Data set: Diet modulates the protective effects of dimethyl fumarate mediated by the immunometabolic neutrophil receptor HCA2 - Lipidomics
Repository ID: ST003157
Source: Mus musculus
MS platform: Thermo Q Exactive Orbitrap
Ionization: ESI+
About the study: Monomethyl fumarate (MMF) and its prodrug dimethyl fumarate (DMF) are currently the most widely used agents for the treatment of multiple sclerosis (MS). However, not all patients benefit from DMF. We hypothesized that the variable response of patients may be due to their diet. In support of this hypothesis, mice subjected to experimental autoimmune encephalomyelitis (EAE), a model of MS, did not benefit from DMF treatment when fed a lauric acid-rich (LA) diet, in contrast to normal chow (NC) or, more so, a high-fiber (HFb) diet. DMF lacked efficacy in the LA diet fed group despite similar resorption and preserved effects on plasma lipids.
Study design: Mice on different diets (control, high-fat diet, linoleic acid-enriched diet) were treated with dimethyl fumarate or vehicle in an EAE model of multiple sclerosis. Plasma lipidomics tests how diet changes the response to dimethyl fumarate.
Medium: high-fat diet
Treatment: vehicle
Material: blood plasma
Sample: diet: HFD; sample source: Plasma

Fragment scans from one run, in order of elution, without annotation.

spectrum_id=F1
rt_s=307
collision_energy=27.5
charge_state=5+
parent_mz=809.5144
mz                 RelativeIntensity
-------------------------------------
309.2789           999
3162.3247          314
1614.9751          277
1852.7650          234
310.2814           191
456.4317           174
407.0558           167
417.1402           166
372.2265           151
280.0654           130

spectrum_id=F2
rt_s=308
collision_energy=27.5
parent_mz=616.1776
mz                 RelativeIntensity
-------------------------------------
616.1799           999
91.9511            701
557.1669           313
151.7589           133
145.6005           124
267.3427           119
70.8322            118
147.6226           117
51.4689            101

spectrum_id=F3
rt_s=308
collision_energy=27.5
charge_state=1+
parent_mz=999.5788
mz                 RelativeIntensity
-------------------------------------
262.8895           999
91.9504            878
164.9214           628
309.2783           453
89.0598            340
133.0865           297
295.2392           217
609.8206           193
122.9561           187

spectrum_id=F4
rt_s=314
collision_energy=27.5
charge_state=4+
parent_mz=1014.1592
mz                 RelativeIntensity
-------------------------------------
309.2796           999
1970.5562          173
310.2832           148
894.4236           145
2617.6304          133
590.1274           116
326.1956           107
528.0970           101
638.9551           98
284.3784           96
490.2366           92

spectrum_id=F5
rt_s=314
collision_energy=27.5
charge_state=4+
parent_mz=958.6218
mz                 RelativeIntensity
-------------------------------------
309.2794           999
310.2839           184
307.2651           79
359.6149           65

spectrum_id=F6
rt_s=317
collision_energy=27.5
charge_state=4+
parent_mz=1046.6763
mz                 RelativeIntensity
-------------------------------------
309.2802           999
1594.1476          207
310.2850           184
2153.1565          180
506.7809           178
2261.0139          169
602.4364           150
504.1606           146
900.5366           144
713.0543           141
516.6741           139
373.5410           134
378.6962           129
302.5651           118

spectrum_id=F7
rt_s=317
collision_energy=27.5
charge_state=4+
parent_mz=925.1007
mz                 RelativeIntensity
-------------------------------------
309.2794           999
310.2818           180
2342.5054          180
989.7965           157
307.2655           128
416.9919           120

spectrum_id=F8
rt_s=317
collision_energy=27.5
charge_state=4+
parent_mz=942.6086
mz                 RelativeIntensity
-------------------------------------
942.6078           999
309.2789           505
3498.5994          126
310.2823           100
584.9721           99
449.3455           91
608.5109           87
504.8171           85
467.4933           83
297.3667           68
275.6803           68
308.2234           67

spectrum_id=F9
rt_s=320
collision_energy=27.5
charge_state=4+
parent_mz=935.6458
mz                 RelativeIntensity
-------------------------------------
309.2791           999
528.3075           629
415.1775           544
732.4255           512
527.3043           503
638.3057           436
416.1807           427
471.2412           415
472.2426           412
620.2957           381
582.2471           364
581.2399           320
676.3597           214
564.2281           212
1500.2819          193
978.9618           179
872.1481           163
310.2837           155
312.8138           130

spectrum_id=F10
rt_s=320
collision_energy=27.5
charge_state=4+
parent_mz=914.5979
mz                 RelativeIntensity
-------------------------------------
309.2802           999
310.2838           293
710.9167           137
1880.0952          129
508.2603           117
1454.5660          111
684.1669           101
710.7881           99
358.4166           89

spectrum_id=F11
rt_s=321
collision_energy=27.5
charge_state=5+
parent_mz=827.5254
mz                 RelativeIntensity
-------------------------------------
309.2785           999
310.2820           297
283.2646           260
3684.0671          211
2175.9966          176
2032.5741          174
1518.4280          169
1472.9419          156
475.0568           150
1527.4474          149
1152.4059          136
674.7563           128
707.0429           125

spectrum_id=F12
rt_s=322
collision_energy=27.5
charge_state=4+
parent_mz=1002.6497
mz                 RelativeIntensity
-------------------------------------
309.2791           999
310.2834           196
1597.7214          137
1242.7739          108
2251.8362          92
2037.0132          92
2145.2290          82
3318.0320          79
606.2593           76
1575.9023          75
683.7873           72
633.3975           65

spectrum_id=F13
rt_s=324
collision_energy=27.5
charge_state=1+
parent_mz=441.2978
mz                 RelativeIntensity
-------------------------------------
91.9522            999
427.7037           265
91.1077            262
74.8851            211

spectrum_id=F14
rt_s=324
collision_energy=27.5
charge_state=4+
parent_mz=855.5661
mz                 RelativeIntensity
-------------------------------------
309.2796           999
310.2847           183
1595.1543          106
507.9667           103
2483.3999          101
3235.6243          99
307.2651           96
645.0479           91
690.2849           83
759.4942           78
331.3322           71
286.9183           66
307.7392           65

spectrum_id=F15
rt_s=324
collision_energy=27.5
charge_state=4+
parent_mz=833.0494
mz                 RelativeIntensity
-------------------------------------
309.2795           999
310.2809           169
1708.9449          130
2230.0007          108
1548.3875          107
1164.2273          93
734.0275           88
312.5193           77
408.4967           74
330.1765           73
347.3957           71

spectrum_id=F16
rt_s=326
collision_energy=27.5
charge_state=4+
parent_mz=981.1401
mz                 RelativeIntensity
-------------------------------------
309.2797           999
310.2841           259
1589.8807          110
1027.6759          100
1851.9921          98
508.3761           96
371.2336           74
308.9491           60

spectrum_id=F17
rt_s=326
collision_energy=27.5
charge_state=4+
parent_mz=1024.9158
mz                 RelativeIntensity
-------------------------------------
309.2801           999
310.2827           294
2540.3918          150
2956.3186          143
503.3060           136
412.0441           91
321.2747           90
306.1866           81

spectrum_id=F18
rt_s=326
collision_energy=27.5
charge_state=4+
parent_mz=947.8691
mz                 RelativeIntensity
-------------------------------------
309.2790           999
310.2842           157
2315.3777          116
508.4785           92
3568.5488          89
327.2036           85
1801.1461          78
1673.7798          76
1153.4884          75
1775.7697          74
371.2281           74
527.2861           68
449.5686           66
993.7648           66
462.6323           64
301.7978           45

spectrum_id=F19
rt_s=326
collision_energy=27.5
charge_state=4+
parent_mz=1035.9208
mz                 RelativeIntensity
-------------------------------------
309.2794           999
310.2831           158
2018.5236          140
1241.5365          133
583.1136           117
435.2764           116
508.0486           109
481.3391           101
315.9180           92

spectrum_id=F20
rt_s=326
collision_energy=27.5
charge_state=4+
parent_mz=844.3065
mz                 RelativeIntensity
-------------------------------------
309.2794           999
310.2836           151
283.2646           140
763.1013           106
984.3459           103
237.4308           87
353.0912           84
519.4121           83
405.2072           77
246.6648           73
244.5985           72
244.5739           67

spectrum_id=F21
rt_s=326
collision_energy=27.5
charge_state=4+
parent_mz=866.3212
mz                 RelativeIntensity
-------------------------------------
309.2800           999
310.2818           183
1106.8091          129
941.1902           122
403.5504           99
261.9286           85

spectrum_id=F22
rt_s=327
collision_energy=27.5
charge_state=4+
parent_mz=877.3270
mz                 RelativeIntensity
-------------------------------------
309.2792           999
310.2841           155
652.5685           118
307.2647           108
803.2933           106
422.0969           103
459.1040           102
314.5296           94
350.7936           84

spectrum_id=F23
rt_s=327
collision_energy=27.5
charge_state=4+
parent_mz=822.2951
mz                 RelativeIntensity
-------------------------------------
309.2797           999
763.4831           133
310.2836           122
861.1391           114
1649.3503          111
746.9675           94
625.4614           86
390.3190           79
307.2624           75

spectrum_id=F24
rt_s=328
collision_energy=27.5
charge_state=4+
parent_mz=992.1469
mz                 RelativeIntensity
-------------------------------------
309.2799           999
310.2838           239
1598.9351          138
3409.7073          120
3049.9307          108
3069.3240          105
3888.5957          100
661.0148           95
327.2009           89
283.1755           81
404.9846           76
710.6630           76

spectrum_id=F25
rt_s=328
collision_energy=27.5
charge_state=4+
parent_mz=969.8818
mz                 RelativeIntensity
-------------------------------------
309.2796           999
310.2825           228
3786.8948          102
3184.0085          93
853.6571           66
318.9156           52
318.4462           50

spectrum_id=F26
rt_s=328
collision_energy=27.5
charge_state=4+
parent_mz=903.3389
mz                 RelativeIntensity
-------------------------------------
309.2792           999
3485.8203          166
2259.7651          165
3349.2100          156
310.2820           114
463.1120           103
406.6079           100
352.5375           99

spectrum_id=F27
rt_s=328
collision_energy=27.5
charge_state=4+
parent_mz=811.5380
mz                 RelativeIntensity
-------------------------------------
309.2794           999
310.2841           239
1016.3820          94
3234.6086          93
1292.5375          90
815.3447           76
671.5541           69
245.4588           62
331.6434           57
223.5095           52

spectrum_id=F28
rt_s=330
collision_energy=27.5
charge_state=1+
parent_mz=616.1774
mz                 RelativeIntensity
-------------------------------------
616.1774           999
91.9513            558
326.0899           220
557.1647           209
351.8606           188
171.0401           186
83.9837            164
63.0465            132

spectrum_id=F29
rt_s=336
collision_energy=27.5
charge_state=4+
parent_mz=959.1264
mz                 RelativeIntensity
-------------------------------------
309.2794           999
310.2825           243
1853.2811          65
2196.3633          62
484.9548           62
309.3150           61
1061.9943          58
1321.0117          57
569.6127           55
327.2019           47
283.1753           45

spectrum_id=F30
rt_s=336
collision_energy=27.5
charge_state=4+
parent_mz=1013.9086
mz                 RelativeIntensity
-------------------------------------
309.2793           999
310.2831           206
3704.6956          146
3256.5173          130
1372.9022          118
1046.9794          112
1297.2946          106
885.2224           101
365.3200           97
409.0463           94
425.4614           94
380.5197           88

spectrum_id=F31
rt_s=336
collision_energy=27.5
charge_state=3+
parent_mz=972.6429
mz                 RelativeIntensity
-------------------------------------
309.2798           999
1119.2656          217
1533.6888          210
777.4141           186
310.2815           172
414.0748           168
365.6982           160
377.1870           160
315.0072           159

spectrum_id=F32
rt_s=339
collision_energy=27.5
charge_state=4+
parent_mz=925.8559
mz                 RelativeIntensity
-------------------------------------
309.2803           999
337.2747           568
310.2832           237
2730.1150          111
2685.8743          100
1110.5714          96
1027.2335          92
2181.1946          88
858.0110           85
889.1572           75
560.9084           71

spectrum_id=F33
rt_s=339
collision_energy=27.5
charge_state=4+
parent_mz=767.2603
mz                 RelativeIntensity
-------------------------------------
309.2789           999
1859.6708          201
2796.3933          192
1030.8302          181
1724.3665          154
310.2855           151
752.4771           147
610.6929           131
348.5662           116

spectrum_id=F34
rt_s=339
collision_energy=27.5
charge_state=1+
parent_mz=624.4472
mz                 RelativeIntensity
-------------------------------------
165.0919           999
91.9544            862
91.9483            832
89.0598            491
338.7448           479
140.1423           414

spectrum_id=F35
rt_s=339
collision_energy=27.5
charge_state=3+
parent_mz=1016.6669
mz                 RelativeIntensity
-------------------------------------
309.2792           999
1595.6023          259
2414.8926          248
1441.4310          243
343.6098           180
438.2050           168
294.9295           148
255.8390           139
247.9414           137

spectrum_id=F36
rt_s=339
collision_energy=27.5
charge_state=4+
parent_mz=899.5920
mz                 RelativeIntensity
-------------------------------------
309.2796           999
651.3845           118
310.2845           110
1090.8075          93
320.6593           64
361.2068           62
343.2363           61
271.5174           57
263.8972           57
304.0671           55
319.0018           51

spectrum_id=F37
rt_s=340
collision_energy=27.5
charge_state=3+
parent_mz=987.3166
mz                 RelativeIntensity
-------------------------------------
309.2796           999
310.2828           185
2229.4065          183
2356.2896          180
307.2654           179
1154.5262          172
1556.6626          158
971.5291           149
692.9727           149
256.1493           119
206.6012           112
297.8620           107
249.1882           107
234.3569           102
213.1719           89

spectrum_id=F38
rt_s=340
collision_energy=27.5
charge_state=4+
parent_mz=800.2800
mz                 RelativeIntensity
-------------------------------------
309.2795           999
310.2838           218
782.5656           96
1463.6854          94
2068.7886          90
420.3397           80
681.8800           78
461.4906           78

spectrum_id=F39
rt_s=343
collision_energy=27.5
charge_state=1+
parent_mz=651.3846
mz                 RelativeIntensity
-------------------------------------
651.3883           999
91.9537            75
116.9930           65
223.0194           63
132.9877           59
62.9823            56
91.9488            53
221.0042           47
176.9834           40
600.2373           38
143.1305           36
184.0740           35
159.0038           34
77.8946            31
80.9131            29

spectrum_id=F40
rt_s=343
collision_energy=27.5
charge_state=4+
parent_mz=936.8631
mz                 RelativeIntensity
-------------------------------------
309.2793           999
310.2828           130
508.4507           98
1537.1420          96
547.3328           75
854.6072           70
1148.1498          70
692.7820           67
484.6219           62
301.9233           60
311.2966           50
263.2563           49

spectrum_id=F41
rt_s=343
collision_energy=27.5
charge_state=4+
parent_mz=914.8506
mz                 RelativeIntensity
-------------------------------------
309.2796           999
310.2834           221
2983.4348          104
753.3937           62
590.6060           58
557.3832           56
797.2419           56
262.8676           48
276.4670           47
289.4305           44
303.4104           43
300.7807           42

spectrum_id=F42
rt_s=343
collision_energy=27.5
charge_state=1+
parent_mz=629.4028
mz                 RelativeIntensity
-------------------------------------
199.0220           999
91.9536            923
91.9475            520
453.3692           323
534.4736           323
575.3153           314
356.3359           301
549.7853           275
284.9239           269
510.5433           263
234.0931           258
153.8914           247

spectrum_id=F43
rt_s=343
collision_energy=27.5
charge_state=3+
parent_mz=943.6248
mz                 RelativeIntensity
-------------------------------------
309.2792           999
310.2819           237
2613.9773          151
666.5537           138
805.5004           127
1247.0710          118
476.1259           117
443.3422           111
307.2626           104
450.9983           96
302.8160           91
198.6880           79
239.9068           78

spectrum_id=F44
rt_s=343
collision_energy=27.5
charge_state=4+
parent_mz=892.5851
mz                 RelativeIntensity
-------------------------------------
309.2796           999
310.2831           205
1679.4321          180
1029.4248          153
499.6895           116
354.4862           113
283.1769           113
383.7104           107
299.2644           105
333.3348           103

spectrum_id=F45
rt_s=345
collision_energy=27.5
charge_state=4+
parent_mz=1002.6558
mz                 RelativeIntensity
-------------------------------------
309.2794           999
310.2849           246
3423.4949          157
2887.3171          141
1027.1581          108
1897.5979          107
311.2881           94
350.8331           92

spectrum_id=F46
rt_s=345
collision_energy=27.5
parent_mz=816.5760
mz                 RelativeIntensity
-------------------------------------
184.0740           999
89.0599            101
91.9535            67
91.9481            61
309.2792           60
87.0442            39
477.3452           38
360.2288           34
133.0869           30

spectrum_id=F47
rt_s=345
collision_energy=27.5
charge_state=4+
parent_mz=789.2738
mz                 RelativeIntensity
-------------------------------------
309.2791           999
310.2829           190
653.3928           183
2127.5002          120
682.1777           113
508.0565           103
802.1507           97
954.8598           94
389.1284           85
371.0872           84
255.3740           79
247.2360           70
261.8071           70

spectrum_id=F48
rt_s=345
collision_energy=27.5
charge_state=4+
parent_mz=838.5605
mz                 RelativeIntensity
-------------------------------------
655.4922           999
779.4862           572
309.2790           424
838.5509           362
2835.4187          122
2440.1611          120
310.2817           119
2095.5056          118
1100.7573          104
283.2635           86
288.2307           84
742.6826           81
743.9533           80
480.2281           74
303.7134           72
231.3423           72
276.4435           70
348.9046           69
338.5272           66

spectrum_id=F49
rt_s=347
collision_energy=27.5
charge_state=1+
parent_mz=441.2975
mz                 RelativeIntensity
-------------------------------------
441.2994           999
91.9538            307
83.4359            105
50.0439            84

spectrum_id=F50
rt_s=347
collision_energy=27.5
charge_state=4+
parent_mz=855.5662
mz                 RelativeIntensity
-------------------------------------
309.2795           999
651.3928           183
310.2827           161
2936.4194          95
2466.4565          81
1208.7291          76
576.4322           67
375.3281           57
302.2473           56
495.7699           56
434.4877           56
261.4669           45

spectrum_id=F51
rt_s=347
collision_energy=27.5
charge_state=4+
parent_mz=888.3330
mz                 RelativeIntensity
-------------------------------------
309.2793           999
2920.2485          196
310.2841           181
2060.0264          170
867.2205           153
1668.4392          148
497.7174           112
443.6665           101
253.3670           94
